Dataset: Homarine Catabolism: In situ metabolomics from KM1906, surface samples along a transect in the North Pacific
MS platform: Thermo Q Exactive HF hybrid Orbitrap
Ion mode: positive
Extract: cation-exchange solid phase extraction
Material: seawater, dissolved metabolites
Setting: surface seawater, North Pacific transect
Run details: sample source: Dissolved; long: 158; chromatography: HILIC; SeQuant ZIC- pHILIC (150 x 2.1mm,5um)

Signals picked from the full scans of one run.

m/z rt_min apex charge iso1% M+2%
420.332 8.20 2.5e4 - - -
216.095 8.22 3.0e4 - - -
174.113 8.22 2.6e4 - - -
188.032 8.22 2.1e4 - - -
294.973 8.22 1.9e4 - - -
105.069 8.22 1.5e4 - - -
99.092 8.22 1.5e4 - - -
96.958 8.26 2.1e4 - - -
188.027 8.28 2.8e4 - - -
141.051 8.28 1.8e4 - - -
68.050 8.28 1.7e4 - - -
313.176 8.28 1.7e4 - - -
75.094 8.30 2.3e4 - - -
186.185 8.30 1.7e4 - - -
199.018 8.31 2.0e4 - - -
198.113 8.31 1.6e4 - - -
185.092 8.33 4.2e4 - - -
154.050 8.33 3.9e4 - - -
117.103 8.33 2.4e4 - - -
122.072 8.33 2.0e4 - - -
155.118 8.33 1.9e4 - - -
199.054 8.33 1.8e4 - - -
137.057 8.33 1.7e4 - - -
141.955 8.33 1.7e4 - - -
143.082 8.34 8.2e4 - - -
95.019 8.34 2.0e4 - - -
126.075 8.34 1.7e4 - - -
96.033 8.36 1.6e4 - - -
193.010 8.37 2.7e4 - - -
174.039 8.37 2.1e4 - - -
89.060 8.37 1.7e4 - - -
168.066 8.39 3.3e4 - - -
218.063 8.39 3.0e4 - - -
251.223 8.40 2.2e4 - - -
227.564 8.40 2.1e4 - - -
152.057 8.42 8.5e4 - - -
275.104 8.42 1.7e4 - - -
128.071 8.42 1.6e4 - - -
170.118 8.42 1.6e4 - - -
138.028 8.43 3.0e4 - - -
318.939 8.43 1.9e4 - - -
141.984 8.43 1.5e4 - - -
337.983 8.45 5.3e4 - - -
148.097 8.45 4.1e4 - - -
156.051 8.45 2.8e4 - - -
234.134 8.45 2.3e4 - - -
151.097 8.45 2.1e4 - - -
147.973 8.45 2.0e4 - - -
196.081 8.45 1.9e4 - - -
128.107 8.45 1.8e4 - - -
189.066 8.45 1.7e4 - - -
115.076 8.45 1.6e4 - - -
160.023 8.45 1.5e4 - - -
261.144 8.45 1.5e4 - - -
154.057 8.47 5.6e4 - - -
258.118 8.47 2.6e4 - - -
149.971 8.47 2.3e4 - - -
680.481 8.47 2.2e4 - - -
121.967 8.47 1.9e4 - - -
134.081 8.47 1.8e4 - - -
322.843 8.47 1.7e4 - - -
230.085 8.47 1.7e4 - - -
335.986 8.48 4.1e4 - - -
113.033 8.48 1.9e4 - - -
153.091 8.48 1.8e4 - - -
176.140 8.48 1.8e4 - - -
105.034 8.48 1.8e4 - - -
142.869 8.50 2.3e4 - - -
140.871 8.50 2.1e4 - - -
189.124 8.50 1.6e4 - - -
708.512 8.50 1.5e4 - - -
432.239 8.50 1.5e4 - - -
241.960 8.51 2.1e4 - - -
164.092 8.53 2.3e4 - - -
366.374 8.53 1.7e4 - - -
165.924 8.54 4.1e4 - - -
144.063 8.54 2.6e4 - - -
243.958 8.54 1.7e4 - - -
167.922 8.56 4.6e4 - - -
132.066 8.56 1.8e4 - - -
188.128 8.56 1.8e4 - - -
174.994 8.56 1.7e4 - - -
158.137 8.56 1.6e4 - - -
126.075 8.56 1.5e4 - - -
122.032 8.57 2.0e4 - - -
90.056 8.57 1.6e4 - - -
123.085 8.59 7.5e4 - - -
236.149 8.59 6.3e4 - - -
114.055 8.59 2.0e4 - - -
167.045 8.61 2.3e4 - - -
149.035 8.61 1.9e4 - - -
156.991 8.62 6.4e4 - - -
227.566 8.62 2.1e4 - - -
176.140 8.62 1.9e4 - - -
102.067 8.62 1.6e4 - - -
230.175 8.62 1.5e4 - - -
198.185 8.64 1.9e4 - - -
87.064 8.64 1.5e4 - - -
165.058 8.65 5.8e4 - - -
139.050 8.67 7.7e4 - - -
